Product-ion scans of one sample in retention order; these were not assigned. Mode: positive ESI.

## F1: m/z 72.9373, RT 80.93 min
Big peaks | 72.937	45.033
Mid-size peaks | 55.934	45.046	44.996	44.049
Small peaks | 58.060	57.056	56.444	44.389	43.039	43.018	41.037

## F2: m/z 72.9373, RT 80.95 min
Big peaks | 72.937	55.935	45.034	43.019	41.039
Mid-size peaks | 46.065	44.049	44.013
Small peaks | 71.071	43.449	43.044	42.033

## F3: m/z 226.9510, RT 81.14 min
Big peaks | 90.976
Mid-size peaks | 137.006	136.077
Small peaks | 197.025	172.093	169.121	167.853	167.013	123.080	100.110	97.063	83.049	45.033

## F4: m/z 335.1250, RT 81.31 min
Big peaks | 335.122
Mid-size peaks | 327.787	258.994	231.073	219.174	195.120	178.896	98.018	91.052	46.064
Small peaks | 327.823	231.185	178.925

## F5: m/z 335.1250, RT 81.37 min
Big peaks | 335.125
Mid-size peaks | 289.104	279.060	233.111	143.052	90.976	75.099
Small peaks | 289.009	277.098	258.989	258.134	143.098	121.071

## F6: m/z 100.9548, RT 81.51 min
Big peaks | 72.937
Mid-size peaks | 68.942	55.935	45.051	44.050
Small peaks | 83.929	82.946	73.085	72.080	71.059	59.032	58.029	56.057	55.055	53.040

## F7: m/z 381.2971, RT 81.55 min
Big peaks | 381.293	210.954	176.918	75.045
Mid-size peaks | 291.183	229.069	168.988	158.965	133.082	121.063	73.040	64.977
Small peaks | 348.976

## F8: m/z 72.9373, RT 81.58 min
Big peaks | 72.937	55.935	44.049
Mid-size peaks | 45.034	43.017
Small peaks | 71.050	44.012

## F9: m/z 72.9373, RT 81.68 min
Big peaks | 72.936	55.934	44.049
Mid-size peaks | 45.052	45.033	45.015	43.018	41.037

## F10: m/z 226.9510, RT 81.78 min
Big peaks | 90.975
Mid-size peaks | 197.029	167.018	149.998
Small peaks | 167.854	167.051	156.886	137.006	123.115	109.956	97.065	46.987

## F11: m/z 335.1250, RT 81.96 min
Big peaks | 303.268	303.227	258.996	215.136	215.066	201.123	101.057	90.974
Mid-size peaks | 303.153	245.982	243.137	181.981	111.117
Small peaks | 46.063

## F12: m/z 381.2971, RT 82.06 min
Big peaks | 381.301	261.105	235.025	97.101	90.976
Mid-size peaks | 245.912	218.989	83.050	73.041
Small peaks | 336.261	283.256	235.071

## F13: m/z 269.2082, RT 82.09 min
Big peaks | 269.206	152.105	93.068	73.039	61.040
Mid-size peaks | 253.964	252.097	213.162	163.037	152.079	151.876	126.089	64.888
Small peaks | 224.041	126.112	122.109	109.103	69.068	61.066

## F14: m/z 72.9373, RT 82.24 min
Big peaks | 72.937	55.935	44.049
Mid-size peaks | 58.064	53.038	45.034	45.017	43.000	42.034	41.039
Small peaks | 57.058	45.237	44.357

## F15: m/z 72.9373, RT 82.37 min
Big peaks | 72.937	55.934	45.034	44.050
Mid-size peaks | 58.041	56.048	45.052	45.015
Small peaks | 57.055	45.382	45.148	44.999

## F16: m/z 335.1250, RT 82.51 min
Big peaks | 335.122	303.223
Mid-size peaks | 305.028	303.132	286.995	279.058	273.240	245.225	219.176	205.083	90.976	89.056	64.978
Small peaks | 303.287	287.115	229.133	226.143	220.936

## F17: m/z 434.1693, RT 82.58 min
Big peaks | 237.077
Mid-size peaks | 238.076	163.058	71.084
Small peaks | 434.168	385.113	311.095	259.901	164.061	150.025	133.046	44.049

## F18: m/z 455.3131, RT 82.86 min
Big peaks | 455.310
Mid-size peaks | 409.780	320.796	319.990	306.806	64.977
Small peaks | 453.374	453.314	410.797	408.788	380.797	380.682	379.212	360.254	346.799	329.174	319.788	275.794	269.087	171.009	155.139

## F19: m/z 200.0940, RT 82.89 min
Big peaks | 200.093	108.043
Mid-size peaks | 172.859	171.090	168.867	156.077	152.106	144.137	143.857	92.050	80.048	72.936	64.977
Small peaks | 172.098	154.866	154.063	138.062	130.155	128.874	117.058	108.074	51.940

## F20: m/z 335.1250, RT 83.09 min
Big peaks | 335.121
Mid-size peaks | 304.054	303.223	275.164	187.144	76.996	58.960
Small peaks | 303.136	289.133	90.973	77.037	64.975

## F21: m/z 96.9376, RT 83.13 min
Big peaks | 55.946	43.054
Small peaks | 71.015

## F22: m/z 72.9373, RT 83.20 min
Big peaks | 55.933	44.049
Mid-size peaks | 72.937	45.033	44.014
Small peaks | 70.064	58.064	56.048	42.034

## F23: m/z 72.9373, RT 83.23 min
Big peaks | 72.937	55.935	45.034	44.049	42.034
Mid-size peaks | 70.065	45.053	43.017
Small peaks | 51.255	40.018

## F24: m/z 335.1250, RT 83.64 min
Big peaks | 335.122
Mid-size peaks | 292.117	198.931	196.882	187.079	109.099
Small peaks | 267.060	235.793	212.873	180.995	173.134	117.957	109.122	100.110	88.976	62.981

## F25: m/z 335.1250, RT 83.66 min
Big peaks | 335.123
Mid-size peaks | 303.224	277.171	258.984	149.023	90.973
Small peaks | 304.804	193.115	163.037	149.066

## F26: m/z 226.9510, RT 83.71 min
Big peaks | 90.976
Mid-size peaks | 197.023	167.859	167.019
Small peaks | 182.127	137.007	123.115	111.077	91.052	83.014	69.068

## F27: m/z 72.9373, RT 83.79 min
Big peaks | 72.936	55.934	45.033	44.049	42.034
Mid-size peaks | 57.057	45.438	45.052	43.423	42.999	41.039
Small peaks | 57.086	56.048	43.231	43.017	42.058	41.064

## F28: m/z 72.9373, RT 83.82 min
Big peaks | 72.937	55.935	46.065	45.054	45.035	44.050
Small peaks | 57.057	44.310	44.011	41.254

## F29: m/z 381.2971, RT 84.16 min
Big peaks | 381.294	335.284	313.213	308.800	271.283	177.922	64.978
Mid-size peaks | 237.109	214.901	176.924	97.097	90.979
Small peaks | 356.059	292.056	289.837	177.967

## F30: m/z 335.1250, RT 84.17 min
Big peaks | 335.123
Mid-size peaks | 303.211	247.161	209.130	90.976
Small peaks | 317.203	303.123	258.989	246.823	228.908	209.178	168.897	164.920	130.965	91.050

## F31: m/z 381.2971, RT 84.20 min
Big peaks | 381.295
Mid-size peaks | 349.181	337.138	271.146	175.008	169.089	152.996	109.099	73.038
Small peaks | 341.188	305.805	292.091	209.079	199.806	189.037	158.963	144.996

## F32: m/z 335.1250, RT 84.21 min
Big peaks | 335.124
Mid-size peaks | 292.002	273.801	272.905	149.871	120.004	91.052
Small peaks | 303.133	177.875

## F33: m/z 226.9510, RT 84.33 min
Big peaks | 90.976
Mid-size peaks | 165.007	134.995	113.078	72.079	69.069
Small peaks | 212.067	199.071	169.068	167.867	167.014	137.007	91.980

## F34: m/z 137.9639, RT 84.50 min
Big peaks | 121.086	76.949	55.933	51.939
Mid-size peaks | 106.067	72.079
Small peaks | 76.982

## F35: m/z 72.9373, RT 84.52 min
Big peaks | 72.937	55.935
Mid-size peaks | 70.064	57.058	46.066	45.052	45.033	44.050	43.018	41.039
Small peaks | 45.365	44.997

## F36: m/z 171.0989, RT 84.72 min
Big peaks | 140.894	97.938	94.973	69.069	69.033	54.034	53.948	52.948
Mid-size peaks | 95.973	93.974	53.936	53.036
Small peaks | 97.975	95.995	55.053

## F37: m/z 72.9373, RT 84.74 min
Big peaks | 72.936	56.058	55.934	45.033	44.049
Mid-size peaks | 70.066	58.065	58.039	45.052	42.033
Small peaks | 55.054	44.193

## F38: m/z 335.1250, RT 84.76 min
Big peaks | 335.123
Mid-size peaks | 88.977
Small peaks | 303.137	256.322	201.121	198.971	111.113	89.059	89.013	83.083	64.977	51.940

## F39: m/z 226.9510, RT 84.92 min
Big peaks | 90.977
Mid-size peaks | 167.857	167.018
Small peaks | 59.050

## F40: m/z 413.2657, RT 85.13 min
Big peaks | 413.264
Mid-size peaks | 307.818	301.137	277.823	277.807	189.011	100.111
Small peaks | 368.449	367.806	353.828	345.906	339.845	337.825	278.808	234.822	210.101	208.904	137.124	101.062	90.976	64.977

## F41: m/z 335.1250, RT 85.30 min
Big peaks | 335.126
Mid-size peaks | 303.137	224.984	123.039	92.981	45.032
Small peaks | 291.100	286.123	266.940	247.838	235.109	219.173	198.976

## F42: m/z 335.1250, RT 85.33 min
Big peaks | 335.125
Mid-size peaks | 261.112	219.176	187.965	161.129	91.054	90.978
Small peaks | 303.215	303.145	298.180	254.239	230.896	184.889

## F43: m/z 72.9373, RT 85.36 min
Big peaks | 72.938	45.034	44.050
Mid-size peaks | 58.061	55.934	43.018	42.034	41.039
Small peaks | 70.148	55.591	44.337	44.129	44.014

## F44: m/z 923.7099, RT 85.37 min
Big peaks | 923.708
Small peaks | 790.998	740.854	699.719	678.973	645.470	643.471	640.359	639.433	599.484	587.949	566.890	431.907	404.865	356.070	321.928	261.104	227.955	135.118	95.084	55.056

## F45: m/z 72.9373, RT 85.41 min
Big peaks | 72.937
Mid-size peaks | 55.934	53.939	45.053	45.034	45.016	44.050	43.000
Small peaks | 58.022	53.962	43.054	43.019

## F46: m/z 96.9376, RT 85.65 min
Big peaks | 43.017
Mid-size peaks | 55.947
Small peaks | 43.042

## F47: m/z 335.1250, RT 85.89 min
Big peaks | 335.124	175.072
Mid-size peaks | 231.090	203.907	137.129	123.079	91.053	88.976	72.086	71.086
Small peaks | 175.129	175.111	123.116	89.019

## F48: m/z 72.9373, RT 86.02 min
Big peaks | 72.937
Mid-size peaks | 57.016	56.935	55.934	45.053	45.040	43.018
Small peaks | 58.039	44.997	44.049

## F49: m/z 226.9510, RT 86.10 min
Big peaks | 90.976
Mid-size peaks | 197.030	167.019	152.007	73.040
Small peaks | 151.008	141.050	107.085	95.086

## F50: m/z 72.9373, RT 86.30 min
Big peaks | 72.937	55.935
Mid-size peaks | 45.034	44.997	44.048	43.020	42.035	41.038
Small peaks | 45.284	45.016	44.580	44.226	44.067	44.013	41.027

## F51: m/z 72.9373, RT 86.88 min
Big peaks | 44.050
Mid-size peaks | 72.937	55.935	45.034
Small peaks | 45.209	43.036	43.018	42.033

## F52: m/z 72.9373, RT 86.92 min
Big peaks | 72.937	55.935	45.033
Mid-size peaks | 57.057	44.049
Small peaks | 70.066	56.049	54.945	46.067	45.313	45.232	43.018	41.038

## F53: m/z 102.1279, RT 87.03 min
Big peaks | 102.126	74.096	72.080	58.065	46.065
Mid-size peaks | 57.069	44.049	41.038
Small peaks | 87.067	84.938	75.099	73.087	57.934	55.053	46.028	44.020

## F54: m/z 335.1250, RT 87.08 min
Big peaks | 335.125	110.941
Mid-size peaks | 303.150	247.167
Small peaks | 274.793	176.146

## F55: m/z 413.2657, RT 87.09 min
Big peaks | 413.265
Mid-size peaks | 367.793	317.058	302.141	301.141	277.806	261.814	228.200	137.096	100.114	74.097
Small peaks | 339.831	337.831	323.093	309.833	307.811	294.057	283.286	279.820	277.955	159.017	101.115

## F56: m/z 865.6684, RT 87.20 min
Big peaks | 865.663
Mid-size peaks | 226.945
Small peaks | 825.709	798.852	662.266	661.779	594.819	540.876	443.905	409.250	330.899	212.965	172.979	92.863

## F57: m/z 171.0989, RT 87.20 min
Big peaks | 129.067	99.050	98.960	97.939	96.936	95.952	94.973	92.047	69.071	68.049	57.933	52.948
Mid-size peaks | 128.065	53.947	45.055
Small peaks | 97.979	95.003	68.065	52.988

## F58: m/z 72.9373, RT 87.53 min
Big peaks | 72.937	55.935	44.050
Mid-size peaks | 70.064	58.041	56.050	45.035	44.013	42.034	41.039
Small peaks | 56.937	56.009	45.015	44.074	43.038	43.018

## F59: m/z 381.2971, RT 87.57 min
Big peaks | 381.295	238.113	232.883	195.122	173.091	135.115	88.976
Mid-size peaks | 317.050	309.239	299.064	293.162	260.963	234.924	217.079	107.084	46.064
Small peaks | 313.178	238.170	197.071	195.173	89.016

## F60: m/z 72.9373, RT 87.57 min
Big peaks | 72.937	55.934	44.049
Mid-size peaks | 45.052	45.033
Small peaks | 56.934

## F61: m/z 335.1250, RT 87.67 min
Big peaks | 335.124
Mid-size peaks | 303.862	303.225	289.075	271.881	258.990	240.909	228.979	199.021	177.089	156.987	147.076	121.026	71.087
Small peaks | 288.212	240.959	137.064	91.053

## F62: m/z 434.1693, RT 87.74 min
Big peaks | 237.078
Mid-size peaks | 385.114	238.078	163.059
Small peaks | 383.808	343.770	281.049	73.046	46.065

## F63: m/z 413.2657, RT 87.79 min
Big peaks | 413.262	301.139
Mid-size peaks | 277.801	171.005
Small peaks | 345.235	339.848	339.810	339.256	337.824	336.835	318.146	315.192	301.692	279.821	279.025	276.844	213.013	189.150	189.015	90.977	64.976	46.064

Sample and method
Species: Homo sapiens
Instrument: 6545 Q-TOF LC/MS
Project: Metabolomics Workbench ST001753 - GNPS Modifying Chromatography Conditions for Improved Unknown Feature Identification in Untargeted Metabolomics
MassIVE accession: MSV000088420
